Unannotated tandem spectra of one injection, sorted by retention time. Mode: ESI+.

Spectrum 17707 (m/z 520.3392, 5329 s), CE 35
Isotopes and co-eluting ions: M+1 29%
-----
184.0172 | 27
502.4338 | 100
503.5283 | 93
-----

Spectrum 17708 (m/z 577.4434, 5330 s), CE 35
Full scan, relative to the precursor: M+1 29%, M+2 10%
-----
242.1824 | 17
321.1738 | 11
349.2913 | 62
355.3698 | 10
377.4103 | 8
388.1654 | 28
405.1149 | 12
438.9369 | 9
439.6552 | 7
461.5197 | 100
489.2733 | 8
489.9724 | 11
513.7055 | 12
517.7641 | 14
-----

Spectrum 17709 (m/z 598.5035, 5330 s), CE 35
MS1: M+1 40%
-----
262.1236 | 17
299.2678 | 60
327.3705 | 27
353.3959 | 6
355.3459 | 36
383.4606 | 13
409.4951 | 56
411.4319 | 16
437.4355 | 78
465.4620 | 100
543.9863 | 7
580.5941 | 12
581.5612 | 46
589.5541 | 7
-----

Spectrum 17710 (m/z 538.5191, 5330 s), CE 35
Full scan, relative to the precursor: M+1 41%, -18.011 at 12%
-----
423.4504 | 3
459.5048 | 5
494.6652 | 6
520.3421 | 7
521.3884 | 100
-----

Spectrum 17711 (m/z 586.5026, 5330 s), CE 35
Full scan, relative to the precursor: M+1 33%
-----
235.9525 | 49
326.8605 | 18
339.6710 | 83
385.4564 | 23
477.9159 | 42
482.3611 | 33
491.9875 | 12
498.7895 | 21
500.1672 | 43
548.3886 | 29
554.6509 | 30
555.3966 | 35
568.2714 | 46
569.3281 | 100
-----

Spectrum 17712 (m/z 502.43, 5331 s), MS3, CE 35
-----
155.8153 | 6
166.0112 | 4
264.4348 | 12
319.5638 | 4
443.2983 | 100
444.3204 | 36
-----

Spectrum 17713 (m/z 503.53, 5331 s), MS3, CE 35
-----
162.9838 | 4
205.0856 | 5
264.5127 | 3
443.6008 | 24
444.4130 | 100
-----

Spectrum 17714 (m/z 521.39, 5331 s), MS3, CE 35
-----
253.3896 | 22
264.1743 | 93
265.4527 | 100
283.2877 | 53
395.2878 | 21
451.4721 | 10
503.1046 | 19
503.9202 | 18
-----

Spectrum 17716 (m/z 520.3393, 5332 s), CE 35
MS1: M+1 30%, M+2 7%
-----
184.0287 | 17
502.5023 | 100
-----

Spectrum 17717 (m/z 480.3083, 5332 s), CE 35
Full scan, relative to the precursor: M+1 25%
-----
339.3587 | 72
419.2639 | 4
462.2076 | 100
-----

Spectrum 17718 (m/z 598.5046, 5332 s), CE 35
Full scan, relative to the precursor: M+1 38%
-----
262.1769 | 30
295.2884 | 6
299.2095 | 44
327.3372 | 29
353.2309 | 9
355.3843 | 59
381.4050 | 33
383.4741 | 9
409.4999 | 60
415.4069 | 8
437.5065 | 98
465.5262 | 100
567.3272 | 7
581.5001 | 41
-----

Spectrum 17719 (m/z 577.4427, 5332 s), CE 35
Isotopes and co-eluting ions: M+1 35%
-----
321.1164 | 10
327.3239 | 30
349.2206 | 40
377.1984 | 4
405.1887 | 30
411.4596 | 21
433.3135 | 35
436.3615 | 6
439.4523 | 41
461.3835 | 100
467.1588 | 11
522.6046 | 7
552.7710 | 5
559.5733 | 10
-----

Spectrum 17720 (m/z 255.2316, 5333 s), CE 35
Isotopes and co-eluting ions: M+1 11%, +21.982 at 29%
-----
156.9801 | 3
171.0926 | 7
185.0199 | 3
237.2218 | 100
-----

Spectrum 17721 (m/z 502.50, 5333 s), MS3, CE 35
-----
149.0561 | 4
289.3518 | 3
307.1116 | 4
443.3734 | 100
-----

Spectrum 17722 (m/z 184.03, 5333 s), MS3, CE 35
-----
85.9864 | 100
124.9830 | 29
-----

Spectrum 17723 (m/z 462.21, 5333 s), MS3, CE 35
-----
265.5930 | 11
308.5361 | 12
339.7072 | 13
388.2330 | 7
419.2174 | 100
433.3332 | 8
444.5934 | 11
-----

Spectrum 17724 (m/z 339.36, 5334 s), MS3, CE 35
-----
108.9376 | 10
121.0956 | 26
123.0119 | 22
125.2070 | 14
135.1301 | 55
147.3161 | 14
148.9453 | 16
151.0544 | 14
163.0084 | 9
164.7696 | 10
191.2311 | 47
247.3163 | 47
265.2101 | 100
321.3364 | 29
-----

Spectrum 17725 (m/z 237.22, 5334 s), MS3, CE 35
-----
95.0292 | 4
96.8853 | 5
121.0382 | 6
122.9467 | 4
135.1402 | 10
148.9206 | 8
163.2963 | 4
165.0639 | 4
177.1419 | 5
219.2198 | 100
-----

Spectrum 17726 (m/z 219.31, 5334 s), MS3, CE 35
-----
83.1371 | 8
94.8738 | 6
109.1182 | 23
120.9854 | 26
123.1257 | 13
135.1660 | 23
137.0123 | 6
149.0497 | 90
151.1129 | 9
163.1507 | 100
177.1898 | 24
191.0507 | 4
-----

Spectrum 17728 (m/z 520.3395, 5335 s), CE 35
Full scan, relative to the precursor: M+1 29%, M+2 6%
-----
184.0245 | 11
502.4478 | 100
-----

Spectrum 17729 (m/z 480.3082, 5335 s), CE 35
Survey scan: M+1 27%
-----
419.2281 | 8
462.3352 | 100
-----

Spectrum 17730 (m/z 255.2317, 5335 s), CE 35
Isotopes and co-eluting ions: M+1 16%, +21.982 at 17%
-----
143.1505 | 4
157.0672 | 7
171.0579 | 8
185.0550 | 7
199.0358 | 6
219.2400 | 31
237.1504 | 100
-----

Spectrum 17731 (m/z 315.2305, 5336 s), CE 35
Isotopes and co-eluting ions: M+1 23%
-----
97.0019 | 4
108.9561 | 13
123.0915 | 3
172.9660 | 4
215.2651 | 5
227.1406 | 5
239.2390 | 8
241.1992 | 6
255.3087 | 11
269.2745 | 5
273.2571 | 13
279.1565 | 32
297.3086 | 100
-----

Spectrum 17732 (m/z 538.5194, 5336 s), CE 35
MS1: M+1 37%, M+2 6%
-----
318.2082 | 4
498.2870 | 6
503.3588 | 9
521.4257 | 100
-----

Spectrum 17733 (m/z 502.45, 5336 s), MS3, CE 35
-----
180.9765 | 6
319.4659 | 3
443.3953 | 100
-----

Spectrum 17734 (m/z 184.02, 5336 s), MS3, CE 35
-----
59.8942 | 11
85.9181 | 100
125.0045 | 28
166.1295 | 5
-----

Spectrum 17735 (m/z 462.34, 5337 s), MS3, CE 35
-----
155.0194 | 8
206.3304 | 5
265.0287 | 50
307.3128 | 7
308.5416 | 84
335.2601 | 21
374.4210 | 8
419.0463 | 100
419.7712 | 3
444.3355 | 54
-----

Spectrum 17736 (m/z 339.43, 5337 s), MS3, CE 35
-----
97.0398 | 28
114.9143 | 31
120.9026 | 30
133.0051 | 18
137.1229 | 21
139.0755 | 17
145.3194 | 40
148.9861 | 59
153.0276 | 13
169.1754 | 20
175.0069 | 50
209.2924 | 13
247.6048 | 81
265.4774 | 100
-----

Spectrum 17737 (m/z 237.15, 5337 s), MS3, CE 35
-----
109.2452 | 3
123.0941 | 5
134.9794 | 4
137.2029 | 4
149.1597 | 7
163.0553 | 13
219.2574 | 100
-----

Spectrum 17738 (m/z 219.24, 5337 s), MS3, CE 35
-----
80.9831 | 27
95.0981 | 12
109.1362 | 25
120.7867 | 6
135.2167 | 54
137.1205 | 18
149.0398 | 100
151.2491 | 33
163.1066 | 51
177.1883 | 80
209.0124 | 18
-----

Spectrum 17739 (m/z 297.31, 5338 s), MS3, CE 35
-----
171.1309 | 15
173.1850 | 8
183.1759 | 8
197.1146 | 8
215.1133 | 10
217.2876 | 8
223.2387 | 12
227.2544 | 12
237.0643 | 7
239.2048 | 29
241.2695 | 17
253.1538 | 15
255.1383 | 16
279.2397 | 100
-----

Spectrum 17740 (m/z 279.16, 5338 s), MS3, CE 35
-----
94.1942 | 22
119.0284 | 15
132.8969 | 47
185.0683 | 83
197.1932 | 38
199.1491 | 100
209.2211 | 15
223.2538 | 55
237.1103 | 93
251.3357 | 19
264.4681 | 17
-----

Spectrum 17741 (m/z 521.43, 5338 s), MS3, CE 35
-----
236.4636 | 10
253.2643 | 12
264.2837 | 21
265.3107 | 100
301.3583 | 7
345.6159 | 10
491.5164 | 43
503.5872 | 89
504.3989 | 36
-----

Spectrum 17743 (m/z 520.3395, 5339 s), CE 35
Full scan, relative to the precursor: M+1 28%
-----
184.0853 | 16
264.4095 | 5
502.4380 | 100
-----

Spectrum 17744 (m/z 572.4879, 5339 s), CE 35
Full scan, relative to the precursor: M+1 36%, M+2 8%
-----
299.2822 | 21
327.3140 | 61
355.3390 | 19
383.3823 | 32
411.4137 | 27
439.4813 | 100
554.4869 | 5
555.3778 | 5
-----

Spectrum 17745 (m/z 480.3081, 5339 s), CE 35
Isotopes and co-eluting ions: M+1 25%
-----
339.3237 | 67
419.1826 | 5
462.2619 | 100
-----

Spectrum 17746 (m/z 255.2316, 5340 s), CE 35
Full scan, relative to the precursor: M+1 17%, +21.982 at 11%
-----
142.9952 | 5
156.9609 | 4
171.0611 | 12
185.0413 | 7
199.0679 | 7
219.2357 | 18
237.1080 | 100
-----

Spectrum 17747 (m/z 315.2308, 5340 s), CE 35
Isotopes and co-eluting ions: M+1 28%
-----
96.9938 | 7
108.9670 | 6
122.8411 | 4
173.0842 | 4
213.2113 | 4
215.1340 | 11
229.1206 | 5
241.1949 | 5
253.2371 | 5
255.1882 | 11
269.2368 | 9
273.2162 | 9
279.2594 | 31
297.2710 | 100
-----

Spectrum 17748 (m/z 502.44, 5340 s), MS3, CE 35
-----
263.3274 | 7
264.2722 | 6
319.5058 | 4
443.2962 | 100
-----

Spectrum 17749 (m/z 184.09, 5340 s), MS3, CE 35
-----
59.9160 | 19
86.0078 | 100
124.9952 | 25
-----

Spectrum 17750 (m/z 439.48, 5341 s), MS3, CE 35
-----
136.9893 | 11
149.9635 | 15
155.0349 | 100
165.2675 | 16
182.9629 | 32
210.8755 | 83
239.0842 | 17
257.2686 | 10
-----

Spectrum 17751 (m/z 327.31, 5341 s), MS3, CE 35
-----
94.9260 | 9
126.7235 | 6
154.9134 | 100
194.3097 | 11
211.2513 | 7
250.6002 | 10
-----

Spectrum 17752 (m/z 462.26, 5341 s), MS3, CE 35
-----
155.3409 | 9
247.3799 | 7
265.2800 | 55
279.4652 | 38
308.3522 | 41
339.6653 | 8
349.1856 | 6
363.0323 | 9
419.3024 | 100
433.3163 | 7
444.1414 | 21
-----

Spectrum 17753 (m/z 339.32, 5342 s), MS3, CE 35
-----
109.1041 | 9
110.9308 | 25
120.9299 | 54
124.9168 | 12
134.9758 | 9
163.1414 | 22
165.2343 | 19
167.0582 | 14
177.2063 | 10
191.0140 | 16
247.2773 | 100
265.3296 | 73
321.0748 | 13
321.7256 | 31
-----

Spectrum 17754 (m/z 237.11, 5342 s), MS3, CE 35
-----
135.0149 | 4
149.0106 | 11
164.9709 | 4
178.8342 | 3
219.1924 | 100
-----

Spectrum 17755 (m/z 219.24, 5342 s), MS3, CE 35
-----
94.9600 | 8
121.0703 | 26
122.8912 | 36
135.0357 | 21
137.1988 | 35
149.0626 | 100
162.9829 | 81
177.0849 | 29
-----

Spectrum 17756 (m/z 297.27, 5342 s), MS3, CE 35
-----
121.1513 | 9
173.1556 | 25
175.2259 | 9
183.2821 | 9
199.0327 | 19
209.0698 | 16
223.1534 | 35
227.2850 | 9
231.1585 | 8
239.2873 | 20
241.5409 | 7
255.2319 | 22
269.3908 | 7
279.3763 | 100
-----

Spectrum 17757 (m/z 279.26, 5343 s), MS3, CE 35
-----
95.0362 | 10
169.0543 | 13
171.1979 | 14
184.9753 | 30
187.4064 | 14
199.1623 | 32
209.1454 | 29
211.4549 | 22
212.7763 | 15
223.2176 | 100
237.2360 | 21
251.2849 | 27
260.9706 | 12
264.3533 | 31
-----

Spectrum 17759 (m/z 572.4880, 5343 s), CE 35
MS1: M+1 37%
-----
299.1936 | 24
327.3037 | 73
355.4240 | 22
383.4064 | 45
411.4146 | 37
439.4520 | 100
554.5023 | 5
555.4154 | 3
-----

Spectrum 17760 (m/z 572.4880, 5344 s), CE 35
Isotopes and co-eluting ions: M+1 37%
-----
299.2413 | 30
300.2551 | 7
327.2360 | 100
328.2775 | 37
355.3537 | 30
356.3321 | 18
383.3735 | 41
384.4433 | 17
412.3224 | 28
439.3641 | 84
440.4859 | 90
468.6763 | 5
555.0728 | 19
-----

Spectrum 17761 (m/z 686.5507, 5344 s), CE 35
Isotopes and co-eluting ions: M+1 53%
-----
355.2880 | 92
383.1618 | 56
398.8137 | 22
468.3263 | 26
498.3340 | 24
508.5262 | 40
538.6025 | 50
539.4638 | 34
545.5606 | 19
614.3372 | 46
637.5237 | 100
650.3882 | 21
663.4780 | 43
677.5607 | 57
-----

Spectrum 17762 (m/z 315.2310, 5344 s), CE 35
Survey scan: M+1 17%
-----
96.8535 | 12
108.9202 | 7
189.2356 | 5
213.1458 | 8
215.1437 | 15
219.1900 | 5
239.2381 | 9
239.9249 | 4
241.1804 | 6
253.2897 | 8
255.2267 | 15
269.0026 | 5
279.2603 | 43
297.3478 | 100
-----

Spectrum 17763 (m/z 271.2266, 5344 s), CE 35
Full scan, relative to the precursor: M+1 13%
-----
253.1905 | 100
-----

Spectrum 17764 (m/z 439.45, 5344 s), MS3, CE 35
-----
136.8869 | 56
155.1455 | 100
171.1652 | 23
183.1739 | 16
193.2141 | 36
210.9589 | 40
229.1884 | 40
239.0090 | 69
257.2773 | 10
265.2629 | 29
305.8498 | 9
319.0844 | 30
-----

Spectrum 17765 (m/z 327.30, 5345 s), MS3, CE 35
-----
94.9942 | 19
98.7978 | 20
137.1498 | 7
155.0051 | 100
183.0672 | 6
-----

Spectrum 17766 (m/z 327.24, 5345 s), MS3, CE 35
-----
95.1904 | 47
98.7610 | 37
126.9777 | 19
154.9825 | 100
-----

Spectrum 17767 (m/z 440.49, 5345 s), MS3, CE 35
-----
156.1262 | 100
183.1622 | 64
211.0968 | 44
211.8741 | 58
-----

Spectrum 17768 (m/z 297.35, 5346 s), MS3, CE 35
-----
173.1884 | 17
185.1636 | 8
195.2303 | 10
197.2208 | 16
201.1913 | 10
213.0763 | 13
223.0819 | 40
227.2542 | 16
239.2424 | 44
241.2795 | 33
251.3552 | 11
255.2217 | 24
269.3148 | 9
279.2502 | 100
-----

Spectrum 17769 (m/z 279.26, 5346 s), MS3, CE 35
-----
80.8627 | 13
90.9936 | 10
159.1220 | 14
169.2121 | 29
171.4342 | 13
183.0204 | 12
197.6067 | 28
209.1852 | 100
222.3892 | 51
223.0391 | 57
237.1543 | 64
251.3555 | 18
261.1174 | 14
264.2985 | 37
-----

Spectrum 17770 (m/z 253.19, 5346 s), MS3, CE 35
-----
87.0291 | 17
124.6481 | 6
134.8985 | 14
136.9642 | 13
151.1201 | 72
174.8871 | 17
183.0612 | 46
188.9525 | 20
192.8674 | 9
207.2076 | 100
217.1687 | 100
235.2295 | 96
-----

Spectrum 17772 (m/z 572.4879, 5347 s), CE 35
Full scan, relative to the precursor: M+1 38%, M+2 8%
-----
299.3226 | 20
326.7108 | 4
327.3409 | 54
355.3791 | 16
383.3165 | 33
411.4140 | 25
439.4631 | 100
554.2308 | 3
-----

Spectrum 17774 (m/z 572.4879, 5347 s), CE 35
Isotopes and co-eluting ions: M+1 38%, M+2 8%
-----
299.1501 | 27
300.2731 | 7
327.1504 | 38
328.2408 | 35
356.1962 | 16
383.3888 | 25
384.3542 | 25
411.4899 | 15
412.4882 | 15
439.4060 | 100
440.3873 | 93
535.3068 | 6
555.3516 | 11
562.0333 | 6
-----

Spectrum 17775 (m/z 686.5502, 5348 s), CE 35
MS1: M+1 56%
-----
355.4017 | 57
383.3621 | 100
409.3065 | 24
426.3780 | 19
465.3351 | 31
493.5309 | 21
538.5883 | 17
549.5562 | 40
565.7740 | 25
566.7280 | 16
621.4522 | 20
637.1454 | 18
637.7656 | 35
655.5895 | 24
-----

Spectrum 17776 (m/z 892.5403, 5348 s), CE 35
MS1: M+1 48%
-----
264.9362 | 3
309.1698 | 5
312.8459 | 6
371.2390 | 3
426.7670 | 4
461.4067 | 5
549.0970 | 5
557.3975 | 4
665.0125 | 4
771.3205 | 5
787.5978 | 10
817.8909 | 4
820.2787 | 3
875.3277 | 100
-----

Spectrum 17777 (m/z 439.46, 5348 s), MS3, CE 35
-----
122.0222 | 6
137.0819 | 25
154.9663 | 35
182.9642 | 100
193.4904 | 31
210.9762 | 63
239.3108 | 19
256.8471 | 9
-----

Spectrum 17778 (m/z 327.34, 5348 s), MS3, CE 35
-----
95.1199 | 5
98.9740 | 13
126.8218 | 24
155.0399 | 100
-----

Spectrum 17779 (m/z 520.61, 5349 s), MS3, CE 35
-----
252.2779 | 4
256.3419 | 4
264.2737 | 100
282.4008 | 7
490.2995 | 4
502.5059 | 35
-----

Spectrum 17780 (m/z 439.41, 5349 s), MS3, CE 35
-----
136.8335 | 40
154.9345 | 91
183.1118 | 47
211.7198 | 100
239.5004 | 76
295.3588 | 57
392.3906 | 54
-----

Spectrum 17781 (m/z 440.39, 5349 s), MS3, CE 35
-----
154.9170 | 100
211.1949 | 85
239.0479 | 28
255.3089 | 46
-----

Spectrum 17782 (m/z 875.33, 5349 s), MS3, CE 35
-----
274.6417 | 22
356.8955 | 60
475.9182 | 22
801.5449 | 100
-----

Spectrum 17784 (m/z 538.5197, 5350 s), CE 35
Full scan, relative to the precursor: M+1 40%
-----
447.3056 | 5
520.4583 | 100
-----

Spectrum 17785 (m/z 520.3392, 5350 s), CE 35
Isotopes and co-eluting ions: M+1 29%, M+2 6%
-----
184.0416 | 18
185.0050 | 4
264.2996 | 18
502.4095 | 100
503.4196 | 80
-----

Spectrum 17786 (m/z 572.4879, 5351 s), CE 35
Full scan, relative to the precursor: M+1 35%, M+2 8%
-----
299.2444 | 20
300.2450 | 7
327.2247 | 60
328.3241 | 20
355.3867 | 16
356.2303 | 5
383.2962 | 38
384.4263 | 13
412.4625 | 17
439.3680 | 100
440.4645 | 65
556.3056 | 3
-----

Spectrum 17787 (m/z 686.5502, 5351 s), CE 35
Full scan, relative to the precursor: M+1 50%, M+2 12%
-----
355.1929 | 100
361.3140 | 50
383.2956 | 41
404.3256 | 66
409.4711 | 35
411.3936 | 82
425.3716 | 45
521.5148 | 47
549.5098 | 88
566.5519 | 59
567.7527 | 52
637.6286 | 76
668.4106 | 57
669.3269 | 35
-----

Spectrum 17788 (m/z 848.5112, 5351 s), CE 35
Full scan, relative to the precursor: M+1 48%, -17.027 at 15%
-----
264.9944 | 8
270.9087 | 5
277.2094 | 10
311.0925 | 7
373.1688 | 8
462.3273 | 15
537.5102 | 7
567.8968 | 17
671.4863 | 14
727.2390 | 9
743.2211 | 8
759.7336 | 8
815.6432 | 7
831.3679 | 100
-----

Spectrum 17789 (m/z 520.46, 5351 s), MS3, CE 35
-----
252.2354 | 4
256.4090 | 9
264.2847 | 100
265.1562 | 4
490.4514 | 15
502.5632 | 35
-----

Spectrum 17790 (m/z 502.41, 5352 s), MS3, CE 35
-----
264.2646 | 22
307.4085 | 5
443.3594 | 100
444.3299 | 21
-----

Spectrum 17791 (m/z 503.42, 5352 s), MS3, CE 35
-----
181.2318 | 5
187.3135 | 4
264.4248 | 10
280.5204 | 3
281.5180 | 7
443.3517 | 26
444.4213 | 100
-----

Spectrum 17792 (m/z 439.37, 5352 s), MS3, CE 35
-----
155.1232 | 36
183.0868 | 49
211.0114 | 100
434.0096 | 15
-----

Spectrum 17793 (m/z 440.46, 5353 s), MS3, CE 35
-----
141.0370 | 15
155.3009 | 26
212.2188 | 100
-----

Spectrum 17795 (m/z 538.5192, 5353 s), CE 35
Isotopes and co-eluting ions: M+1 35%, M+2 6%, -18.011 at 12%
-----
520.4986 | 100
-----

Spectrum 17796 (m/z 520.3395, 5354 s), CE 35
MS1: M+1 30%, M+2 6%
-----
183.9820 | 15
265.3306 | 4
502.4515 | 49
503.4478 | 100
-----

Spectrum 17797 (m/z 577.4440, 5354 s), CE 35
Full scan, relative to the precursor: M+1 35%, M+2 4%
-----
277.1620 | 10
299.2944 | 11
327.2906 | 41
349.2822 | 55
355.2278 | 24
377.4429 | 16
405.3823 | 27
439.4764 | 58
457.1189 | 13
461.4105 | 100
540.7403 | 9
559.4409 | 44
560.3273 | 8
561.6044 | 9
-----

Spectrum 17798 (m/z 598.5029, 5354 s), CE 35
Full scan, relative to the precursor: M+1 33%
-----
262.0743 | 4
273.2541 | 4
299.2941 | 51
315.1489 | 4
331.7259 | 3
355.3801 | 18
381.3878 | 11
409.4604 | 56
425.4965 | 6
437.4586 | 60
465.4777 | 100
554.4631 | 6
580.4804 | 13
581.6174 | 16
-----

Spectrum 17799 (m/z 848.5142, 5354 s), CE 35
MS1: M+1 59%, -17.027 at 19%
-----
269.2585 | 4
373.2700 | 4
463.2705 | 4
561.9477 | 4
593.3283 | 4
595.3908 | 4
621.3802 | 3
661.2620 | 4
699.4696 | 6
712.9322 | 7
727.4403 | 11
787.0257 | 6
791.8581 | 4
831.2276 | 100
-----

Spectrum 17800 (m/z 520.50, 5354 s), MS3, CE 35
-----
236.1807 | 5
252.2538 | 5
264.2764 | 100
282.3109 | 8
379.9927 | 9
389.3796 | 5
461.4319 | 14
502.4521 | 46
-----

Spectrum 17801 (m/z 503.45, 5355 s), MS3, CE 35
-----
163.0459 | 12
167.3199 | 8
264.3276 | 31
265.3295 | 3
280.0277 | 7
413.7946 | 5
443.4155 | 25
444.4612 | 100
-----

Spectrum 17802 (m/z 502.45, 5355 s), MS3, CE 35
-----
189.0252 | 3
245.4118 | 3
256.5712 | 3
264.3732 | 25
443.3496 | 100
444.3166 | 49
-----

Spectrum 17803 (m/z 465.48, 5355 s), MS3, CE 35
-----
162.4220 | 10
209.5699 | 42
221.1259 | 10
247.4321 | 26
265.2444 | 100
-----

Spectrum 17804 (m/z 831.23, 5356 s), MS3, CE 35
-----
373.1534 | 89
445.1655 | 43
589.4775 | 35
607.9039 | 48
726.9689 | 100
-----

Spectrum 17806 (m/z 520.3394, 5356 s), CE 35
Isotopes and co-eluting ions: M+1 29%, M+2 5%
-----
184.0001 | 24
337.3402 | 3
487.7454 | 4
490.5724 | 3
502.4326 | 100
503.4643 | 100
-----

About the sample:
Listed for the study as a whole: food metagenome, blank sample
Acquired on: LTQ-FT (Thermo Fisher Scientific)
This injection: food: Cheese (Parmesan); organism: food metagenome
Data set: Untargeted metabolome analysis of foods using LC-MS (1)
